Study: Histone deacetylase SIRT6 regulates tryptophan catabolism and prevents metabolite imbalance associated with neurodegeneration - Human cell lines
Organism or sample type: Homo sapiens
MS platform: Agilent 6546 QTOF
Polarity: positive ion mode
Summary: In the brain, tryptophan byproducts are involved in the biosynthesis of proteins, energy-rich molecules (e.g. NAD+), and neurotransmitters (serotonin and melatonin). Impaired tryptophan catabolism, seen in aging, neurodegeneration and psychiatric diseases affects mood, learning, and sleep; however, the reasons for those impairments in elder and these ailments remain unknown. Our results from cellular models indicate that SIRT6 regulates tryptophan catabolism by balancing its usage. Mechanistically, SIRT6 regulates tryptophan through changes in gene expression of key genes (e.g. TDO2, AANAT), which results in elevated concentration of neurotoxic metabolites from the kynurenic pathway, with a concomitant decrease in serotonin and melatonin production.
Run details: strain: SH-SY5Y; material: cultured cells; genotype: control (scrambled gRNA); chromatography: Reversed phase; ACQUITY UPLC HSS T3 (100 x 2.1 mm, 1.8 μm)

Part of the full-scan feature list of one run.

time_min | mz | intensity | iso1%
18.18 | 292.102 | 5.7e4 | 15
18.18 | 918.686 | 2.6e4 | -
18.18 | 946.451 | 2.5e4 | 86
18.18 | 926.944 | 1.3e4 | 97
18.20 | 919.491 | 8.0e4 | 59
18.20 | 704.356 | 2.9e4 | 37
18.20 | 885.742 | 1.9e4 | -
18.24 | 933.507 | 3.1e4 | 94
18.24 | 613.665 | 2.7e4 | -
18.27 | 884.739 | 3.1e4 | 114
18.27 | 916.398 | 2.0e4 | 130
18.27 | 60.050 | 1.7e4 | -
18.31 | 917.403 | 2.3e4 | -
18.33 | 165.983 | 2.5e4 | -
18.33 | 266.937 | 1.4e4 | -
18.39 | 758.348 | 3.2e4 | 93
18.39 | 917.068 | 3.0e4 | -
18.39 | 749.341 | 1.7e4 | 96
18.39 | 119.082 | 1.6e4 | -
18.39 | 917.737 | 1.6e4 | -
18.39 | 794.689 | 1.4e4 | 108
18.41 | 174.954 | 3.7e4 | -
18.41 | 763.345 | 3.4e4 | 99
18.41 | 925.741 | 2.8e4 | 116
18.43 | 162.907 | 1.7e4 | -
18.45 | 709.327 | 1.3e4 | -
18.47 | 282.910 | 8.4e4 | 22
18.47 | 241.883 | 4.5e4 | 22
18.47 | 758.013 | 2.5e4 | -
18.47 | 238.943 | 1.5e4 | -
18.47 | 759.353 | 1.3e4 | -
18.50 | 759.018 | 2.2e4 | -
18.50 | 122.089 | 1.6e4 | -
18.52 | 764.014 | 2.2e4 | -
18.52 | 709.662 | 1.5e4 | -
18.62 | 90.055 | 2.0e4 | -
18.70 | 97.529 | 1.9e4 | -
18.75 | 77.015 | 1.8e4 | -
18.87 | 132.003 | 1.3e4 | -
19.00 | 199.029 | 4.3e4 | -
19.02 | 271.916 | 1.4e4 | -
19.10 | 98.008 | 1.7e4 | -
19.14 | 247.943 | 2.0e4 | -
19.18 | 318.886 | 1.8e4 | -
19.21 | 328.915 | 2.4e4 | 20
19.23 | 97.969 | 7.7e4 | -
19.23 | 153.982 | 5.8e4 | -
19.23 | 174.953 | 4.3e4 | -
19.23 | 67.996 | 1.7e4 | -
19.25 | 287.888 | 7.9e4 | 12
19.25 | 110.521 | 6.8e4 | -
19.25 | 98.512 | 3.6e4 | -
19.25 | 209.945 | 1.6e4 | -
19.25 | 294.862 | 1.3e4 | -
19.27 | 81.937 | 8.2e4 | -
19.27 | 181.988 | 5.1e4 | -
19.27 | 200.994 | 4.6e4 | 11
19.27 | 131.930 | 3.0e4 | -
19.29 | 147.970 | 5.5e4 | -
19.29 | 120.968 | 1.4e4 | -
19.33 | 180.989 | 1.0e5 | -
19.33 | 112.956 | 5.8e4 | -
19.33 | 148.473 | 1.3e4 | -
19.35 | 109.022 | 4.1e4 | -
19.35 | 304.891 | 3.0e4 | 17
19.35 | 258.886 | 1.5e4 | -
19.35 | 99.010 | 1.3e4 | -
19.37 | 183.987 | 1.1e5 | -
19.37 | 139.963 | 6.9e4 | -
19.39 | 142.961 | 4.6e4 | -
19.39 | 127.961 | 1.7e4 | -
19.39 | 69.494 | 1.4e4 | -
19.41 | 140.961 | 3.8e4 | -
19.41 | 127.457 | 3.1e4 | -
19.41 | 149.955 | 1.4e4 | -
19.44 | 141.966 | 3.9e4 | -
19.44 | 118.094 | 3.4e4 | -
19.44 | 72.937 | 2.7e4 | -
19.44 | 276.896 | 1.3e4 | -
19.46 | 113.963 | 4.4e4 | -
19.48 | 261.490 | 1.6e4 | -
19.50 | 348.946 | 5.4e4 | -
19.52 | 138.480 | 1.9e4 | -
19.52 | 328.433 | 1.7e4 | -
19.54 | 357.447 | 2.2e4 | -
19.56 | 351.435 | 2.9e4 | 30
19.58 | 349.447 | 1.4e4 | -
19.58 | 336.935 | 1.4e4 | -
19.64 | 371.949 | 1.7e4 | -
